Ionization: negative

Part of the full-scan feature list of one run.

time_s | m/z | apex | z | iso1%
147 | 301.787 | 1.3e1 | - | -
147 | 344.784 | 5.1e0 | - | -
148 | 176.842 | 7.1e0 | - | -
148 | 525.683 | 4.1e0 | - | -
148 | 103.921 | 4.1e0 | - | -
150 | 307.793 | 1.0e1 | - | -
153 | 496.736 | 1.1e1 | - | -
153 | 270.866 | 9.8e0 | - | -
153 | 217.828 | 7.1e0 | - | -
153 | 202.899 | 6.1e0 | - | -
153 | 298.788 | 5.1e0 | - | -
154 | 379.720 | 5.1e0 | - | -
155 | 179.862 | 4.1e0 | - | -
156 | 116.930 | 1.1e1 | - | -
157 | 303.776 | 1.0e1 | - | -
157 | 186.885 | 6.1e0 | - | -
158 | 308.791 | 1.8e1 | - | -
158 | 276.787 | 4.3e0 | - | -
159 | 143.899 | 1.7e1 | - | -
162 | 611.160 | 1.8e1 | - | -
162 | 142.896 | 1.4e1 | - | -
164 | 306.787 | 1.7e1 | - | -
164 | 305.789 | 1.5e1 | - | -
164 | 402.807 | 6.1e0 | - | -
165 | 246.859 | 9.1e0 | - | -
165 | 214.834 | 4.1e0 | - | -
166 | 392.813 | 8.0e0 | - | -
169 | 243.859 | 1.0e1 | - | -
170 | 270.859 | 8.1e0 | - | -
171 | 304.787 | 1.6e1 | - | -
171 | 436.039 | 5.1e0 | - | -
172 | 611.153 | 1.2e1 | - | -
173 | 184.894 | 7.1e0 | - | -
173 | 186.894 | 6.1e0 | - | -
174 | 148.898 | 1.2e1 | - | -
176 | 190.891 | 1.2e1 | - | -
176 | 102.935 | 9.4e0 | - | -
177 | 117.927 | 3.0e0 | - | -
178 | 396.839 | 6.1e0 | - | -
180 | 247.938 | 1.3e1 | - | -
180 | 148.902 | 1.2e1 | - | -
181 | 302.787 | 1.4e1 | - | -
182 | 307.784 | 1.3e1 | - | -
182 | 270.864 | 9.1e0 | - | -
182 | 362.730 | 7.8e0 | - | -
184 | 137.010 | 1.4e1 | - | -
184 | 103.923 | 7.1e0 | - | -
184 | 100.931 | 3.0e0 | - | -
187 | 178.848 | 1.1e1 | - | -
187 | 187.886 | 7.1e0 | - | -
188 | 146.939 | 1.2e1 | - | -
189 | 246.864 | 8.1e0 | - | -
190 | 240.868 | 1.0e1 | - | -
193 | 143.897 | 1.4e1 | - | -
194 | 102.951 | 1.6e1 | - | -
194 | 240.862 | 1.1e1 | - | -
194 | 202.900 | 8.1e0 | - | -
195 | 304.787 | 1.5e1 | - | -
195 | 299.781 | 8.1e0 | - | -
196 | 418.788 | 4.0e0 | - | -
198 | 308.783 | 1.4e1 | - | -
200 | 494.772 | 1.3e1 | - | -
201 | 240.868 | 1.2e1 | - | -
205 | 103.922 | 5.1e0 | - | -
206 | 270.866 | 8.9e0 | - | -
207 | 140.898 | 1.5e1 | - | -
208 | 140.901 | 1.7e1 | - | -
208 | 143.901 | 1.6e1 | - | -
208 | 142.898 | 1.3e1 | - | -
208 | 534.692 | 4.1e0 | - | -
209 | 116.929 | 1.6e1 | - | -
209 | 115.923 | 7.1e0 | - | -
210 | 611.143 | 1.2e1 | - | -
210 | 220.822 | 8.1e0 | - | -
210 | 189.887 | 5.1e0 | - | -
212 | 1067.311 | 1.2e1 | - | -
213 | 478.716 | 4.1e0 | - | -
214 | 242.862 | 5.6e0 | - | -
215 | 187.890 | 6.5e0 | - | -
217 | 244.854 | 9.6e0 | - | -
218 | 188.886 | 1.0e1 | - | -
219 | 464.617 | 1.5e1 | - | -
220 | 496.729 | 1.1e1 | - | -
220 | 240.865 | 1.1e1 | - | -
222 | 116.929 | 1.6e1 | - | -
222 | 142.896 | 1.5e1 | - | -
222 | 1209.232 | 1.0e1 | - | -
223 | 137.007 | 1.0e1 | - | -
224 | 148.900 | 1.5e1 | - | -
224 | 474.110 | 8.1e0 | - | -
225 | 180.846 | 8.1e0 | - | -
226 | 299.784 | 7.1e0 | - | -
228 | 142.901 | 1.5e1 | - | -
230 | 145.898 | 1.5e1 | - | -
231 | 247.941 | 1.5e1 | - | -
234 | 674.604 | 1.5e1 | - | -
240 | 240.864 | 1.2e1 | - | -
242 | 270.867 | 1.1e1 | - | -
242 | 238.875 | 8.1e0 | - | -
245 | 307.781 | 1.4e1 | - | -
247 | 1296.329 | 1.8e1 | - | -
247 | 115.923 | 5.1e0 | - | -
248 | 685.122 | 1.6e1 | - | -
248 | 672.610 | 8.1e0 | - | -
249 | 709.611 | 9.1e0 | - | -
250 | 137.010 | 1.5e1 | - | -
250 | 684.126 | 1.2e1 | - | -
250 | 247.941 | 1.2e1 | - | -
251 | 308.787 | 1.5e1 | - | -
255 | 142.893 | 1.5e1 | - | -
258 | 145.899 | 1.1e1 | - | -
259 | 302.785 | 1.4e1 | - | -
259 | 839.501 | 5.1e0 | - | -
260 | 178.843 | 1.4e1 | - | -
261 | 883.161 | 1.7e1 | - | -
262 | 218.826 | 9.1e0 | - | -
262 | 260.823 | 6.8e0 | - | -
262 | 100.935 | 4.1e0 | - | -
263 | 648.671 | 1.3e1 | - | -
264 | 1375.343 | 1.0e1 | - | -
264 | 396.834 | 4.1e0 | - | -
265 | 148.904 | 1.1e1 | - | -
265 | 628.663 | 6.1e0 | - | -
265 | 649.705 | 6.1e0 | - | -
266 | 723.233 | 7.1e0 | - | -
267 | 143.901 | 1.7e1 | - | -
267 | 300.790 | 1.2e1 | - | -
267 | 648.166 | 1.2e1 | - | -
267 | 180.849 | 1.0e1 | - | -
269 | 140.899 | 1.6e1 | - | -
270 | 308.785 | 1.0e1 | - | -
270 | 200.891 | 9.5e0 | - | -
271 | 304.784 | 1.8e1 | - | -
271 | 145.902 | 1.3e1 | - | -
271 | 855.238 | 3.0e0 | - | -
272 | 306.790 | 1.2e1 | - | -
272 | 1136.290 | 1.0e1 | - | -
272 | 148.901 | 9.1e0 | - | -
274 | 1342.355 | 6.1e0 | - | -
275 | 176.844 | 1.6e1 | - | -
280 | 1111.269 | 6.1e0 | - | -
283 | 178.846 | 1.6e1 | - | -
283 | 140.901 | 1.3e1 | - | -
283 | 146.935 | 1.3e1 | - | -
283 | 182.862 | 6.1e0 | - | -
283 | 648.670 | 6.1e0 | - | -
283 | 103.922 | 5.1e0 | - | -
284 | 137.010 | 1.2e1 | - | -
287 | 630.001 | 1.8e1 | - | -
287 | 310.788 | 6.3e0 | - | -
288 | 246.943 | 1.6e1 | - | -
288 | 216.827 | 1.0e1 | - | -
290 | 137.013 | 1.0e1 | - | -
293 | 184.894 | 1.7e1 | - | -
293 | 115.924 | 1.5e1 | - | -
294 | 180.846 | 1.5e1 | - | -
297 | 248.936 | 1.5e1 | - | -
297 | 142.898 | 1.3e1 | - | -
301 | 1209.276 | 1.2e1 | - | -
302 | 643.060 | 1.4e1 | - | -
303 | 826.241 | 5.1e0 | - | -
304 | 193.046 | 9.1e0 | - | -
305 | 207.027 | 1.0e1 | - | -
306 | 143.899 | 1.7e1 | - | -
306 | 247.942 | 9.1e0 | - | -
306 | 270.862 | 7.1e0 | - | -
307 | 244.864 | 7.1e0 | - | -
307 | 103.918 | 5.1e0 | - | -
308 | 305.784 | 1.6e1 | - | -
309 | 585.191 | 6.1e0 | - | -
310 | 248.937 | 1.6e1 | - | -
313 | 190.890 | 1.2e1 | - | -
314 | 247.938 | 9.1e0 | - | -
314 | 202.895 | 7.1e0 | - | -
314 | 146.939 | 5.1e0 | - | -
315 | 115.922 | 1.3e1 | - | -
315 | 186.893 | 6.1e0 | - | -
316 | 143.901 | 1.7e1 | - | -
316 | 166.893 | 5.1e0 | - | -
318 | 244.859 | 1.4e1 | - | -
318 | 304.795 | 1.1e1 | - | -
318 | 117.931 | 5.1e0 | - | -
319 | 148.902 | 1.6e1 | - | -
319 | 187.889 | 7.1e0 | - | -
320 | 306.795 | 1.4e1 | - | -
320 | 310.783 | 8.1e0 | - | -
320 | 496.713 | 6.7e0 | - | -
321 | 100.935 | 5.1e0 | - | -
322 | 247.944 | 8.4e0 | - | -
322 | 429.805 | 6.0e0 | - | -
323 | 259.827 | 6.1e0 | - | -
324 | 154.947 | 5.1e0 | - | -
326 | 140.901 | 1.8e1 | - | -
326 | 176.849 | 1.5e1 | - | -
326 | 163.890 | 7.1e0 | - | -
327 | 148.898 | 1.1e1 | - | -
327 | 236.868 | 3.7e0 | - | -
328 | 143.901 | 1.3e1 | - | -
328 | 188.884 | 9.1e0 | - | -
328 | 243.863 | 8.1e0 | - | -
